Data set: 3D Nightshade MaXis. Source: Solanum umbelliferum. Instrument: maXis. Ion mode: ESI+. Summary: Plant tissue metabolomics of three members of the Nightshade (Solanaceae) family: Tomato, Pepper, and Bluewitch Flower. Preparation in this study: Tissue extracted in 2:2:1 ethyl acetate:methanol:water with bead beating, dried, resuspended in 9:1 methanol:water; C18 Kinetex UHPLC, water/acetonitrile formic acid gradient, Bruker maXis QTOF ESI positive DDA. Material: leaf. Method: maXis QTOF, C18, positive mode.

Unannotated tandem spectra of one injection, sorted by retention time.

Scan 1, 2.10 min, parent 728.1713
145.028(6)  163.039(87)  164.042(10)  359.072(5)  374.075(9)  377.083(100)  378.087(9)  411.059(9)  429.069(9)  585.111(6)

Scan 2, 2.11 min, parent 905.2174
163.038(100)  164.041(9)  374.074(13)  393.051(5)  411.057(9)  429.070(11)  567.104(6)  585.112(15)  586.111(5)  747.144(10)

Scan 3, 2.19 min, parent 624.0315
351.958(4)  475.991(5)  477.989(6)  540.006(11)  558.016(5)  622.029(100)

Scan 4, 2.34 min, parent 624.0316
455.988(5)  475.992(5)  477.991(6)  540.005(16)  558.018(6)  622.029(100)

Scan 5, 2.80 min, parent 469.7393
145.050(15)  157.100(14)  253.195(22)  390.176(100)  390.678(34)  391.179(11)  412.320(17)  460.734(71)  461.237(33)  469.740(16)

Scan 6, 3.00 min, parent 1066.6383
410.306(6)  864.471(6)  866.489(4)  882.482(11)  883.482(6)  884.498(100)  885.502(54)  886.505(14)

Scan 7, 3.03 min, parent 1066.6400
394.308(5)  864.471(6)  866.478(7)  882.479(8)  884.499(100)  885.502(46)  886.507(21)

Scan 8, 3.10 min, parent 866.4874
850.482(2)  866.489(100)

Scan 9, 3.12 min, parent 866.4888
253.198(5)  850.504(4)  866.488(100)

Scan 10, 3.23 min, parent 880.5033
114.092(29)  129.055(29)  147.065(46)  251.180(100)  253.195(28)  285.186(28)  864.474(29)  866.491(39)  878.448(51)  880.510(89)

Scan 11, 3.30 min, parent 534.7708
129.053(5)  145.050(6)  253.194(9)  414.336(33)  415.341(14)  463.203(8)  463.709(6)  525.764(12)  526.270(6)  534.772(100)

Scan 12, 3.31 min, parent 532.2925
127.038(13)  145.049(15)  147.066(10)  163.061(10)  253.195(10)  414.337(100)  415.338(31)  463.206(17)  525.762(19)  526.263(14)
